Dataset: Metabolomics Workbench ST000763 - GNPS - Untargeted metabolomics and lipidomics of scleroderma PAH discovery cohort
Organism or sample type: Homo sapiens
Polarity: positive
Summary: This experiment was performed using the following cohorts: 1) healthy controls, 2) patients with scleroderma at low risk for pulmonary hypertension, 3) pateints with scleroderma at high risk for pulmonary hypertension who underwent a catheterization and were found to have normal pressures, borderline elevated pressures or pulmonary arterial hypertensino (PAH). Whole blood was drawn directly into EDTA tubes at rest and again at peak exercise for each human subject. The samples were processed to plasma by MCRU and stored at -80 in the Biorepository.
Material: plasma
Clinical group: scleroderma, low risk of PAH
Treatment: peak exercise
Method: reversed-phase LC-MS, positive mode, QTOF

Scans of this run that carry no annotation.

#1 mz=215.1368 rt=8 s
113.946 999
154.970 704
173.121 465
154.925 198
198.122 191
131.075 161
112.918 122
131.955 121
89.032 112
173.084 100
196.933 85
114.033 76
98.972 74
69.959 71
197.114 67
127.085 65
113.029 59
173.998 58
71.938 55
113.977 51
155.009 51
155.986 49
155.075 46
196.901 43
100.108 41
198.070 38
155.973 38
156.081 38

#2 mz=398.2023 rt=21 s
131.037 999
320.137 873
115.041 699
150.975 617
338.148 604
231.117 592
151.984 567
135.002 482
173.077 475
381.139 449
314.995 437
356.920 434
363.140 407
363.173 375
321.120 324
357.154 310
338.023 302
316.199 292
184.074 267
315.998 263
363.155 250
337.948 242
300.004 228
255.084 210
104.988 202
234.154 201
220.053 195
354.185 185

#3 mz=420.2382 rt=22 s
268.999 999
338.060 965
379.029 950
254.983 913
269.999 901
186.997 797
174.049 758
255.983 696
240.094 629
255.993 578
379.044 559
104.993 465
100.110 456
256.014 443
187.999 430
360.099 350
338.085 339
387.075 291
361.062 281
361.105 281
360.078 280
319.084 264
264.126 240
105.995 223
359.090 210
402.207 148
174.018 146
172.983 146

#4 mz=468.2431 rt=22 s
468.238 999
451.162 441
415.302 326
451.314 257
451.213 253
269.133 195
408.115 194
433.202 190
268.995 175
283.168 175
395.097 165
217.107 163
433.311 152
173.078 152
304.045 147
186.992 128
365.095 125
389.175 121
284.972 110
343.118 107
136.943 103
299.006 80
386.162 75
433.219 64
331.120 63
323.158 55
140.073 55
303.918 54

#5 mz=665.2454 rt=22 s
665.251 999
485.053 222
501.030 208
268.998 204
605.235 199
500.993 181
515.007 162
344.120 138
343.116 131
647.228 125
529.210 121
315.135 120
583.028 113
567.065 99
433.008 97
186.994 88
403.050 85
587.214 83
345.122 77
583.072 63
315.100 60
501.099 59
629.217 59
443.143 58
418.987 57
425.136 53
333.107 52
605.081 52

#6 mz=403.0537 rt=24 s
403.050 999
321.130 348
343.113 273
385.095 139
320.941 105
343.082 97
386.118 80
365.092 78
271.101 40
344.122 39
235.056 35
365.110 31
271.069 21
166.948 21
105.001 20
325.091 18
234.053 15
121.067 14
186.997 13
321.036 12
135.001 11
283.068 11
271.117 11
229.033 10
217.047 10
299.108 8

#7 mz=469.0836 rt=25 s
387.080 999
469.081 874
365.094 163
409.095 78
229.047 42
409.152 40
452.165 34
128.949 27
391.099 24

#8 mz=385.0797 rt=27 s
385.080 999
303.122 239
220.975 35
367.242 27
144.929 26
325.106 25
325.124 21
59.062 18
302.964 16
265.072 15
212.061 14
175.074 12
100.106 9

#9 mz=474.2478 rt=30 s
474.253 999
88.077 261
88.114 105
387.180 82
105.072 19
59.063 19
415.212 13
121.065 9
70.068 8
472.742 7
267.123 6
119.088 6

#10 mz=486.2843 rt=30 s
486.285 999
100.114 738
387.182 242
83.087 88
105.071 73
267.124 31
121.066 31
55.058 26
484.739 20

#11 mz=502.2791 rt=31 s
502.283 999
415.212 219
88.077 213
88.114 131
119.086 117
135.080 24
281.139 23
70.068 8
295.119 8
397.201 7

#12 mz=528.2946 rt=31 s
528.294 999
415.213 427
119.085 213
100.113 80
327.205 78
281.136 68
135.079 63
468.130 42
290.044 41
397.198 36
511.373 34
114.087 34
429.196 28
465.236 26
239.141 23
493.363 20
262.040 15
133.090 14
129.053 14
120.098 13
475.374 13
147.069 11
107.084 11
235.090 9
